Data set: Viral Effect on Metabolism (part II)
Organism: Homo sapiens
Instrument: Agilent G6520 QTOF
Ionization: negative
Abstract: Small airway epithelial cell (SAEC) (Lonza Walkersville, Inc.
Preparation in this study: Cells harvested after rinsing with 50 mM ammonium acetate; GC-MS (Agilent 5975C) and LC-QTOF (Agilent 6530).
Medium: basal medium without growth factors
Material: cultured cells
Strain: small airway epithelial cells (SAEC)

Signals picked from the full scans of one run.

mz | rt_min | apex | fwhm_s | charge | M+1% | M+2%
214.045 | 8.40 | 4.0e3 | 26 | - | - | -
203.020 | 8.42 | 4.9e4 | 34 | 1 | 7 | 31
429.028 | 8.42 | 5.6e3 | 28 | - | - | -
322.112 | 8.42 | 4.4e3 | 39 | - | - | -
431.023 | 8.42 | 4.1e3 | 21 | - | - | -
227.065 | 8.44 | 9.3e3 | 57 | 1 | 12 | -
260.979 | 8.44 | 6.6e3 | 27 | - | - | -
154.062 | 8.47 | 7.3e4 | 81 | 1 | 9 | -
247.041 | 8.60 | 1.9e4 | 93 | 1 | 14 | -
521.059 | 8.62 | 4.8e3 | 15 | 1 | 18 | 70
274.051 | 8.62 | 3.9e3 | 93 | - | - | -
463.100 | 8.64 | 9.1e3 | 16 | 1 | 18 | 41
405.141 | 8.67 | 1.1e4 | 18 | - | - | -
665.222 | 8.69 | 3.8e3 | 18 | 1 | 36 | 19
311.024 | 8.77 | 4.5e3 | 61 | - | - | -
513.144 | 8.85 | 8.9e3 | 41 | - | - | -
240.091 | 8.87 | 8.1e3 | 53 | - | - | -
1019.332 | 8.90 | 5.9e3 | 49 | - | - | -
773.225 | 8.90 | 4.5e3 | 32 | 1 | 34 | 32
475.188 | 8.92 | 1.2e5 | 50 | 1 | 22 | 13
392.159 | 8.92 | 1.3e4 | 48 | 1 | 20 | 9
1017.333 | 8.94 | 1.9e4 | 49 | - | - | -
759.250 | 8.94 | 1.0e4 | 50 | - | - | -
500.171 | 8.94 | 6.8e3 | 49 | - | - | -
237.091 | 8.95 | 1.5e6 | 53 | 1 | 10 | 5
497.171 | 8.95 | 3.0e5 | 50 | 1 | 20 | -
757.251 | 8.99 | 4.8e4 | 50 | 1 | 32 | -
519.157 | 8.99 | 4.8e3 | 50 | 1 | 28 | 22
499.169 | 9.00 | 3.5e4 | 50 | - | - | -
259.073 | 9.04 | 2.7e4 | 53 | 1 | 13 | -
1018.336 | 9.04 | 8.2e3 | 48 | - | - | -
1075.291 | 9.12 | 5.6e3 | 48 | - | - | -
212.021 | 9.15 | 5.0e3 | 37 | - | - | -
414.141 | 9.19 | 7.3e3 | 49 | 1 | 23 | 14
261.059 | 9.27 | 6.7e3 | 81 | - | - | -
131.046 | 9.32 | 6.8e3 | 79 | - | - | -
955.971 | 9.35 | 7.6e3 | 73 | - | - | -
616.087 | 9.40 | 3.9e3 | 45 | - | - | -
376.987 | 9.45 | 3.8e3 | 38 | - | - | -
320.096 | 9.47 | 4.7e3 | 47 | - | - | -
558.129 | 9.47 | 3.9e3 | 51 | - | - | -
817.208 | 9.49 | 1.0e4 | 50 | - | - | -
671.046 | 9.49 | 1.0e4 | 33 | - | - | -
298.049 | 9.49 | 7.9e3 | 48 | - | - | -
617.082 | 9.49 | 4.9e3 | 44 | - | - | -
92.928 | 9.49 | 4.8e3 | 33 | - | - | -
131.080 | 9.49 | 4.2e3 | 28 | - | - | -
649.300 | 9.50 | 3.8e3 | 49 | - | - | -
355.004 | 9.52 | 2.1e4 | 43 | - | - | -
557.126 | 9.52 | 1.7e4 | 51 | - | - | -
816.212 | 9.52 | 6.3e3 | 49 | - | - | -
218.103 | 9.52 | 4.3e3 | 41 | - | - | -
141.017 | 9.54 | 3.8e4 | 51 | - | - | -
873.168 | 9.54 | 9.1e3 | 45 | 1 | 35 | 85
374.989 | 9.54 | 5.6e3 | 40 | 1 | 17 | -
931.127 | 9.54 | 4.8e3 | 34 | - | - | -
410.966 | 9.55 | 1.2e4 | 32 | 1 | 14 | 107
449.162 | 9.55 | 1.1e4 | 57 | - | - | -
187.042 | 9.55 | 6.5e3 | 79 | - | - | -
472.918 | 9.55 | 4.8e3 | 28 | - | - | -
675.041 | 9.55 | 4.7e3 | 35 | 1 | 26 | -
116.972 | 9.55 | 4.7e3 | 30 | - | - | -
411.201 | 9.55 | 4.3e3 | 33 | - | - | -
991.083 | 9.55 | 4.0e3 | 30 | - | - | -
401.112 | 9.64 | 5.3e3 | 5 | - | - | -
319.107 | 9.65 | 3.7e4 | 5 | 1 | 13 | -
119.036 | 9.70 | 9.2e4 | 10 | 1 | 7 | -
805.985 | 9.70 | 4.9e4 | 3 | 1 | 19 | -
283.263 | 9.70 | 3.2e4 | 3 | 1 | 18 | -
966.000 | 9.70 | 3.0e4 | 3 | - | - | -
955.972 | 9.70 | 1.7e4 | 4 | 1 | 22 | 34
1040.038 | 9.70 | 1.1e4 | 3 | 1 | 28 | -
256.236 | 9.70 | 9.5e3 | 5 | - | - | -
705.991 | 9.70 | 8.3e3 | 123 | - | - | -
253.217 | 9.70 | 6.3e3 | 3 | - | - | -
227.201 | 9.70 | 4.8e3 | 8 | - | - | -
281.248 | 9.70 | 4.3e3 | 3 | - | - | -
980.017 | 9.72 | 4.3e5 | 1240 | 1 | 20 | -
880.022 | 9.72 | 8.0e3 | 1240 | - | - | -
468.925 | 9.72 | 6.7e3 | 20 | 1 | 13 | -
249.036 | 9.72 | 6.6e3 | 24 | 1 | 13 | -
788.961 | 9.72 | 4.2e3 | 21 | - | - | -
411.202 | 9.72 | 4.0e3 | 28 | - | - | -
131.082 | 9.74 | 4.3e3 | 32 | - | - | -
616.087 | 9.75 | 4.0e3 | 24 | - | - | -
873.169 | 9.79 | 1.0e4 | 26 | - | - | -
613.087 | 9.80 | 2.5e4 | 24 | - | - | -
557.126 | 9.80 | 1.9e4 | 29 | - | - | -
671.046 | 9.80 | 1.1e4 | 23 | 1 | 23 | -
412.963 | 9.82 | 1.3e4 | 22 | 1 | 11 | -
731.002 | 9.82 | 7.4e3 | 22 | - | - | -
991.084 | 9.82 | 4.3e3 | 24 | - | - | -
875.166 | 9.84 | 8.8e3 | 26 | 1 | 35 | -
815.210 | 9.85 | 2.1e4 | 30 | - | - | -
729.005 | 9.85 | 4.9e3 | 21 | - | - | -
558.129 | 9.85 | 4.2e3 | 30 | - | - | -
675.041 | 9.87 | 5.3e3 | 23 | 1 | 22 | 25
187.042 | 9.89 | 8.6e3 | 27 | - | - | -
933.125 | 9.92 | 6.2e3 | 25 | 1 | 37 | -
816.213 | 9.95 | 6.9e3 | 29 | - | - | -
931.128 | 9.95 | 5.9e3 | 25 | - | - | -
376.987 | 10.00 | 5.0e3 | 29 | 1 | 16 | 27
1133.250 | 10.00 | 4.6e3 | 28 | 1 | 44 | -
817.208 | 10.02 | 1.2e4 | 30 | - | - | -
317.031 | 10.04 | 1.9e4 | 34 | 1 | 11 | -
374.989 | 10.04 | 7.2e3 | 28 | - | - | -
377.050 | 10.04 | 5.7e3 | 32 | 1 | 18 | 42
1075.292 | 10.05 | 6.3e3 | 33 | 1 | 48 | 69
1135.248 | 10.05 | 3.8e3 | 27 | - | - | -
319.028 | 10.09 | 7.4e3 | 34 | - | - | -
171.027 | 10.10 | 4.4e3 | 30 | - | - | -
349.104 | 10.12 | 6.6e3 | 20 | 1 | 16 | 14
577.111 | 10.14 | 9.1e3 | 19 | 1 | 23 | -
357.023 | 10.14 | 5.7e3 | 12 | - | - | -
661.097 | 10.17 | 5.0e3 | 17 | 1 | 25 | -
837.192 | 10.17 | 4.5e3 | 19 | 1 | 33 | 53
422.995 | 10.19 | 3.8e3 | 20 | - | - | -
402.098 | 10.25 | 4.0e3 | 35 | - | - | -
357.032 | 10.27 | 3.8e3 | 8 | - | - | -
401.096 | 10.30 | 2.3e4 | 36 | - | - | -
240.092 | 10.34 | 1.1e4 | 57 | - | - | -
381.066 | 10.34 | 6.8e3 | 36 | - | - | -
342.078 | 10.34 | 4.8e3 | 38 | - | - | -
579.171 | 10.35 | 1.2e4 | 29 | - | - | -
483.098 | 10.35 | 5.8e3 | 36 | 1 | 27 | -
542.139 | 10.35 | 3.7e3 | 33 | - | - | -
477.186 | 10.37 | 1.5e4 | 55 | 1 | 23 | -
235.076 | 10.37 | 7.3e3 | 40 | - | - | -
685.138 | 10.37 | 4.3e3 | 30 | 1 | 33 | -
500.172 | 10.39 | 8.1e3 | 54 | - | - | -
780.236 | 10.39 | 6.0e3 | 27 | - | - | -
341.076 | 10.40 | 3.3e4 | 37 | - | - | -
1017.333 | 10.40 | 2.4e4 | 49 | 1 | 42 | 30
136.007 | 10.40 | 4.9e3 | 40 | - | - | -
237.091 | 10.42 | 2.2e6 | 58 | 1 | 10 | 5
497.171 | 10.42 | 3.1e5 | 55 | 1 | 19 | 12
475.189 | 10.42 | 1.2e5 | 55 | 1 | 23 | -
319.094 | 10.42 | 1.1e5 | 38 | 1 | 13 | 7
757.252 | 10.42 | 5.1e4 | 55 | 1 | 32 | 22
603.136 | 10.42 | 1.0e4 | 31 | 1 | 25 | -
863.217 | 10.42 | 1.0e4 | 28 | - | - | -
423.078 | 10.44 | 9.1e3 | 37 | - | - | -
519.153 | 10.45 | 4.7e4 | 32 | 1 | 23 | 13
513.144 | 10.45 | 7.2e3 | 56 | 1 | 25 | -
779.233 | 10.47 | 1.8e4 | 28 | - | - | -
601.155 | 10.47 | 6.9e3 | 30 | - | - | -
1039.316 | 10.47 | 6.7e3 | 27 | 1 | 54 | 39
995.351 | 10.47 | 4.1e3 | 37 | - | - | -
259.073 | 10.49 | 1.4e5 | 39 | 1 | 11 | 6
885.198 | 10.49 | 6.7e3 | 30 | 1 | 37 | 25
1123.298 | 10.49 | 5.0e3 | 25 | - | - | -
275.049 | 10.50 | 4.0e3 | 43 | - | - | -
864.219 | 10.50 | 3.7e3 | 28 | 1 | 74 | -
450.164 | 10.52 | 5.9e3 | 40 | - | - | -
907.180 | 10.52 | 4.1e3 | 29 | - | - | -
541.136 | 10.54 | 1.6e4 | 32 | - | - | -
388.115 | 10.54 | 1.2e4 | 40 | - | - | -
337.051 | 10.54 | 4.6e3 | 36 | - | - | -
625.117 | 10.55 | 1.3e4 | 32 | - | - | -
257.054 | 10.57 | 1.1e4 | 48 | 1 | 14 | -
447.039 | 10.59 | 5.6e3 | 36 | 1 | 23 | -
647.099 | 10.60 | 8.1e3 | 31 | 1 | 24 | 18
365.036 | 10.62 | 2.3e4 | 34 | - | - | -
299.065 | 10.62 | 2.2e4 | 38 | 1 | 13 | -
507.062 | 10.62 | 4.5e3 | 38 | - | - | -
449.161 | 10.65 | 2.3e4 | 40 | - | - | -
405.029 | 10.65 | 1.1e4 | 24 | 1 | 13 | -
142.020 | 10.67 | 5.2e3 | 121 | - | - | -
471.000 | 10.69 | 7.9e3 | 20 | 1 | 15 | -
193.055 | 10.69 | 6.3e3 | 198 | - | - | -
510.993 | 10.70 | 4.4e3 | 17 | - | - | -
223.020 | 10.70 | 4.2e3 | 103 | - | - | -
141.017 | 10.74 | 9.0e4 | 134 | - | - | -
59.014 | 10.75 | 2.4e4 | 170 | 1 | 4 | -
204.969 | 10.75 | 5.5e3 | 55 | - | - | -
328.984 | 10.75 | 5.2e3 | 50 | - | - | -
305.023 | 10.75 | 4.0e3 | 85 | - | - | -
270.942 | 10.77 | 5.0e3 | 43 | - | - | -
246.981 | 10.79 | 1.1e4 | 52 | 1 | 10 | -
181.007 | 10.80 | 6.9e3 | 79 | - | - | -
286.972 | 10.80 | 4.4e3 | 46 | - | - | -
198.965 | 10.82 | 4.7e3 | 63 | - | - | -
128.035 | 10.84 | 1.1e5 | 50 | - | - | -
150.017 | 10.84 | 8.1e3 | 28 | - | - | -
334.895 | 10.84 | 4.7e3 | 36 | - | - | -
294.903 | 10.85 | 9.2e3 | 40 | - | - | -
233.046 | 10.85 | 4.9e3 | 76 | - | - | -
400.866 | 10.85 | 4.4e3 | 33 | - | - | -
340.106 | 10.87 | 1.1e4 | 22 | - | - | -
129.039 | 10.92 | 7.1e3 | 51 | - | - | -
357.026 | 10.92 | 6.4e3 | 25 | - | - | -
263.067 | 10.92 | 4.1e3 | 10 | - | - | -
188.939 | 10.94 | 2.0e4 | 47 | - | - | -
167.080 | 10.94 | 7.6e3 | 37 | - | - | -
251.062 | 10.94 | 4.9e3 | 33 | 1 | 14 | -
313.185 | 10.94 | 4.2e3 | 16 | 1 | 18 | -
145.098 | 10.95 | 8.1e4 | 53 | 1 | 10 | 1
227.101 | 10.95 | 1.6e4 | 46 | 1 | 12 | -
122.967 | 10.95 | 6.8e3 | 50 | - | - | -
291.058 | 10.95 | 5.3e3 | 20 | - | - | -
267.093 | 10.95 | 4.9e3 | 28 | - | - | -
185.091 | 10.99 | 7.7e3 | 37 | - | - | -
228.931 | 11.00 | 7.0e3 | 41 | - | - | -
116.964 | 11.05 | 5.4e3 | 101 | - | - | -
291.055 | 11.12 | 3.8e3 | 26 | - | - | -
176.983 | 11.25 | 1.3e4 | 131 | - | - | -
285.100 | 11.44 | 7.9e3 | 201 | 1 | 21 | -
249.035 | 11.45 | 3.9e3 | 31 | - | - | -
357.170 | 11.50 | 5.5e3 | 65 | - | - | -
177.040 | 11.70 | 5.4e3 | 183 | - | - | -
262.954 | 11.74 | 3.8e3 | 65 | - | - | -
135.030 | 12.13 | 7.0e3 | 16 | - | - | -
156.991 | 12.25 | 1.2e4 | 70 | - | - | -
245.044 | 12.27 | 3.7e3 | 13 | - | - | -
195.051 | 12.52 | 5.0e3 | 15 | - | - | -
172.957 | 12.63 | 1.4e4 | 120 | - | - | -
154.946 | 12.63 | 7.2e3 | 129 | - | - | -
247.044 | 12.65 | 1.1e4 | 126 | - | - | -
248.972 | 12.68 | 1.1e4 | 258 | - | - | -
487.283 | 12.68 | 6.6e3 | 72 | 1 | 48 | 72
249.030 | 12.70 | 5.4e3 | 10 | - | - | -
132.937 | 12.75 | 4.2e3 | 83 | - | - | -
204.913 | 12.78 | 1.0e4 | 27 | - | - | -
188.938 | 12.78 | 4.1e3 | 26 | - | - | -
138.941 | 12.82 | 9.2e3 | 27 | - | - | -
390.253 | 12.82 | 3.8e3 | 89 | - | - | -
333.058 | 12.85 | 5.7e3 | 11 | 1 | 14 | -
220.887 | 12.87 | 9.2e3 | 27 | - | - | -
176.045 | 12.88 | 1.2e4 | 153 | - | - | -
154.915 | 12.88 | 3.9e3 | 26 | - | - | -
459.309 | 12.90 | 4.2e3 | 99 | - | - | -
249.025 | 12.95 | 5.0e3 | 22 | - | - | -
122.968 | 12.95 | 4.7e3 | 27 | - | - | -
253.020 | 12.95 | 4.0e3 | 92 | - | - | -
416.268 | 12.97 | 6.2e3 | 111 | 1 | 32 | -
433.295 | 13.03 | 1.7e4 | 81 | 1 | 30 | -
285.045 | 13.03 | 3.8e3 | 75 | - | - | -
154.012 | 13.10 | 9.7e3 | 9 | - | - | -
169.986 | 13.10 | 7.5e3 | 9 | - | - | -
132.030 | 13.13 | 4.7e4 | 10 | 1 | 6 | 2
317.041 | 13.17 | 6.0e3 | 8 | - | - | -
301.064 | 13.18 | 7.9e3 | 8 | 1 | 15 | -
223.994 | 13.18 | 6.2e3 | 18 | - | - | -
184.001 | 13.22 | 3.7e4 | 15 | - | - | -
369.009 | 13.22 | 1.0e4 | 14 | 1 | 14 | 18
390.991 | 13.22 | 8.9e3 | 12 | 1 | 11 | -
128.035 | 13.23 | 7.0e4 | 12 | 1 | 7 | 1
315.080 | 13.23 | 6.9e4 | 10 | 1 | 12 | -
331.054 | 13.23 | 5.4e4 | 10 | 1 | 13 | 10
168.028 | 13.23 | 4.8e4 | 15 | 1 | 8 | 2
353.035 | 13.23 | 2.5e4 | 11 | 1 | 14 | -
375.017 | 13.23 | 1.1e4 | 12 | 1 | 11 | -
102.056 | 13.23 | 7.4e3 | 12 | - | - | -
359.044 | 13.23 | 4.0e3 | 12 | 1 | 16 | -
146.046 | 13.25 | 7.0e5 | 12 | 1 | 6 | 1
337.061 | 13.25 | 1.6e4 | 11 | 1 | 13 | -
847.109 | 13.25 | 1.1e4 | 10 | 1 | 33 | 16
540.052 | 13.27 | 6.3e4 | 13 | 1 | 19 | 5
662.100 | 13.27 | 4.8e4 | 13 | 1 | 27 | 7
831.135 | 13.27 | 1.2e4 | 10 | 1 | 37 | 11
562.033 | 13.27 | 6.9e3 | 16 | 1 | 23 | -
869.091 | 13.27 | 6.1e3 | 11 | 1 | 33 | 18
578.008 | 13.32 | 7.6e3 | 16 | 1 | 21 | 12
160.061 | 13.38 | 5.2e3 | 9 | - | - | -
487.282 | 13.48 | 4.6e3 | 74 | - | - | -
168.041 | 13.58 | 6.5e3 | 13 | - | - | -
182.059 | 13.60 | 7.3e3 | 14 | 1 | 9 | -
244.059 | 13.62 | 4.5e3 | 15 | - | - | -
489.280 | 13.62 | 3.9e3 | 74 | - | - | -
96.970 | 13.63 | 6.5e3 | 14 | - | - | -
242.080 | 13.63 | 5.2e3 | 16 | 1 | 16 | -
416.269 | 13.82 | 6.4e3 | 75 | - | - | -
122.971 | 13.83 | 4.8e3 | 10 | - | - | -
204.913 | 13.90 | 6.9e3 | 72 | - | - | -
459.310 | 13.93 | 4.5e3 | 75 | - | - | -
275.123 | 13.95 | 1.3e4 | 12 | 1 | 19 | -
247.047 | 13.95 | 6.1e3 | 80 | - | - | -
138.941 | 13.98 | 8.2e3 | 77 | - | - | -
122.968 | 14.00 | 4.4e3 | 41 | - | - | -
220.887 | 14.10 | 6.1e3 | 74 | - | - | -
249.025 | 14.13 | 5.1e3 | 77 | - | - | -
390.253 | 14.27 | 4.6e3 | 76 | - | - | -
285.046 | 14.32 | 5.0e3 | 76 | - | - | -
253.021 | 14.47 | 5.7e3 | 75 | 1 | 17 | 26
366.013 | 14.63 | 1.5e4 | 24 | - | - | -
350.039 | 14.65 | 8.4e3 | 25 | 1 | 14 | -
381.987 | 14.65 | 7.0e3 | 22 | - | - | -
711.052 | 14.65 | 4.2e3 | 18 | - | - | -
328.058 | 14.68 | 8.9e4 | 19 | 1 | 14 | -
145.062 | 14.68 | 3.8e3 | 16 | - | - | -
260.089 | 14.70 | 7.3e3 | 16 | - | - | -
689.069 | 14.70 | 6.6e3 | 15 | 1 | 30 | -
613.158 | 14.70 | 6.4e3 | 12 | 1 | 29 | 14
210.088 | 14.70 | 5.0e3 | 16 | - | - | -
306.076 | 14.72 | 1.7e6 | 16 | 1 | 13 | 6
344.031 | 14.72 | 7.4e4 | 19 | 1 | 14 | 14
272.088 | 14.72 | 6.7e4 | 16 | 1 | 12 | 3
635.140 | 14.72 | 5.9e4 | 13 | 1 | 27 | 15
651.114 | 14.72 | 4.7e4 | 13 | 1 | 27 | 22
143.046 | 14.72 | 1.8e4 | 15 | 1 | 7 | -
673.096 | 14.72 | 1.7e4 | 16 | 1 | 27 | 22
128.035 | 14.72 | 1.4e4 | 15 | - | - | -
254.077 | 14.72 | 1.0e4 | 16 | - | - | -
657.122 | 14.72 | 1.0e4 | 16 | 1 | 32 | 19
288.066 | 14.72 | 8.8e3 | 17 | 1 | 21 | 10
228.098 | 14.73 | 1.0e4 | 17 | 1 | 13 | -
160.007 | 14.73 | 6.2e3 | 16 | - | - | -
177.040 | 14.75 | 6.9e3 | 55 | 1 | 9 | -
330.056 | 14.77 | 6.4e3 | 19 | 1 | 16 | -
695.078 | 14.77 | 5.4e3 | 18 | - | - | -
248.973 | 14.93 | 2.3e4 | 27 | - | - | -
345.079 | 15.00 | 2.2e4 | 8 | 1 | 16 | 13
172.037 | 15.00 | 2.1e4 | 10 | 2 | 17 | -
383.035 | 15.00 | 4.3e3 | 10 | - | - | -
233.045 | 15.00 | 4.0e3 | 19 | - | - | -
367.061 | 15.02 | 6.2e3 | 10 | - | - | -
459.310 | 15.17 | 3.8e3 | 66 | - | - | -
285.046 | 15.20 | 5.0e3 | 43 | - | - | -
253.021 | 15.28 | 5.7e3 | 43 | - | - | -
204.913 | 15.28 | 4.4e3 | 61 | - | - | -
329.031 | 15.32 | 1.1e4 | 12 | - | - | -
247.053 | 15.35 | 4.5e3 | 18 | - | - | -
188.056 | 15.40 | 4.0e4 | 9 | 1 | 15 | 3
232.011 | 15.42 | 5.8e3 | 11 | - | - | -
174.042 | 15.43 | 2.0e4 | 9 | - | - | -
210.029 | 15.43 | 1.1e4 | 10 | - | - | -
161.046 | 15.50 | 1.5e4 | 9 | 1 | 8 | -
238.978 | 15.52 | 5.4e3 | 18 | - | - | -
147.030 | 15.53 | 1.6e4 | 11 | 1 | 8 | -
129.020 | 15.53 | 4.6e3 | 9 | - | - | -
613.139 | 15.55 | 1.0e4 | 11 | 1 | 23 | 9
353.050 | 15.55 | 4.9e3 | 14 | 1 | 26 | -
133.014 | 15.62 | 1.6e5 | 10 | 1 | 5 | 1
154.994 | 15.62 | 3.7e3 | 7 | - | - | -
115.004 | 15.63 | 3.6e4 | 10 | 1 | 5 | -
71.014 | 15.63 | 7.3e3 | 10 | - | - | -
112.041 | 15.68 | 6.4e3 | 10 | 1 | 9 | -
188.981 | 15.68 | 5.9e3 | 16 | - | - | -
229.013 | 15.77 | 3.9e3 | 14 | - | - | -
606.073 | 15.78 | 6.5e4 | 12 | 1 | 21 | 7
628.055 | 15.80 | 9.8e3 | 12 | 1 | 24 | 7
644.029 | 15.80 | 8.4e3 | 11 | 1 | 21 | 13
302.534 | 15.80 | 3.7e3 | 12 | - | - | -
171.007 | 15.82 | 9.1e3 | 10 | - | - | -
289.033 | 15.82 | 6.4e3 | 13 | - | - | -
96.970 | 15.83 | 4.8e3 | 13 | - | - | -
265.043 | 15.87 | 5.5e4 | 12 | - | - | -
259.022 | 15.90 | 1.6e4 | 16 | 1 | 10 | -
565.047 | 15.92 | 1.4e5 | 10 | 1 | 18 | 5
587.028 | 15.92 | 1.9e4 | 12 | 1 | 20 | 7
603.002 | 15.92 | 1.5e4 | 10 | 1 | 20 | 14
145.015 | 15.93 | 9.1e3 | 20 | - | - | -
425.079 | 16.03 | 1.5e4 | 11 | 1 | 18 | 14
664.116 | 16.03 | 5.6e3 | 10 | - | - | -
346.055 | 16.20 | 5.8e3 | 11 | 1 | 15 | -
165.020 | 16.32 | 8.0e5 | 18 | 1 | 8 | 1
121.030 | 16.32 | 7.1e5 | 18 | 1 | 7 | 1
353.027 | 16.32 | 1.3e4 | 10 | 1 | 25 | -
187.001 | 16.33 | 1.7e4 | 13 | 1 | 10 | -
77.040 | 16.35 | 4.3e4 | 18 | 1 | 7 | -
202.975 | 16.35 | 8.9e3 | 14 | - | - | -
588.073 | 16.52 | 6.6e3 | 10 | - | - | -
604.068 | 16.53 | 5.2e3 | 11 | 1 | 25 | -
174.952 | 16.78 | 3.7e3 | 27 | - | - | -
611.143 | 16.82 | 6.0e4 | 11 | 1 | 26 | 15
633.125 | 16.82 | 1.1e4 | 11 | 1 | 30 | 17
649.099 | 16.82 | 7.7e3 | 13 | - | - | -
305.068 | 16.83 | 7.1e3 | 12 | 2 | 29 | -
247.056 | 17.27 | 6.6e3 | 22 | - | - | -
304.078 | 17.47 | 6.0e3 | 10 | 1 | 18 | -
581.368 | 17.60 | 6.6e3 | 441 | - | - | -
422.086 | 17.78 | 5.2e3 | 11 | 1 | 29 | 11
197.040 | 17.80 | 7.5e4 | 12 | - | - | -
116.026 | 17.80 | 9.5e3 | 11 | - | - | -
191.020 | 17.82 | 2.7e4 | 12 | 1 | 8 | -
249.023 | 17.85 | 3.8e3 | 157 | - | - | -
601.007 | 17.95 | 8.0e3 | 11 | 1 | 19 | 7
402.994 | 17.95 | 5.2e3 | 12 | - | - | -
579.026 | 17.97 | 5.4e4 | 10 | 1 | 18 | 5
616.981 | 17.97 | 5.1e3 | 11 | 1 | 24 | -
447.273 | 18.03 | 3.7e3 | 449 | - | - | -
184.986 | 18.08 | 4.9e3 | 13 | - | - | -
982.993 | 18.45 | 2.8e4 | 4 | 1 | 17 | -
982.017 | 18.45 | 1.6e4 | 1240 | - | - | -
1033.988 | 18.45 | 1.0e4 | 4 | 1 | 22 | -
1040.035 | 18.45 | 8.4e3 | 4 | 1 | 28 | -
1176.235 | 18.45 | 6.2e3 | 4 | 1 | 36 | -
955.973 | 18.45 | 5.3e3 | 4 | - | - | -
449.290 | 18.53 | 3.8e3 | 468 | - | - | -
434.297 | 18.62 | 6.3e3 | 462 | - | - | -
426.021 | 18.70 | 5.5e4 | 11 | 1 | 13 | 3
441.040 | 18.70 | 1.0e4 | 12 | - | - | -
448.002 | 18.72 | 6.8e3 | 11 | 1 | 20 | -
463.977 | 18.72 | 3.9e3 | 12 | 1 | 20 | 13
285.047 | 18.85 | 4.0e3 | 76 | - | - | -
320.062 | 19.25 | 6.9e4 | 9 | 1 | 14 | 3
302.051 | 19.25 | 4.0e4 | 9 | 1 | 12 | 4
342.043 | 19.25 | 1.6e4 | 9 | 1 | 15 | -
240.051 | 19.25 | 9.0e3 | 10 | 1 | 13 | -
358.017 | 19.27 | 8.7e3 | 10 | 1 | 16 | 14
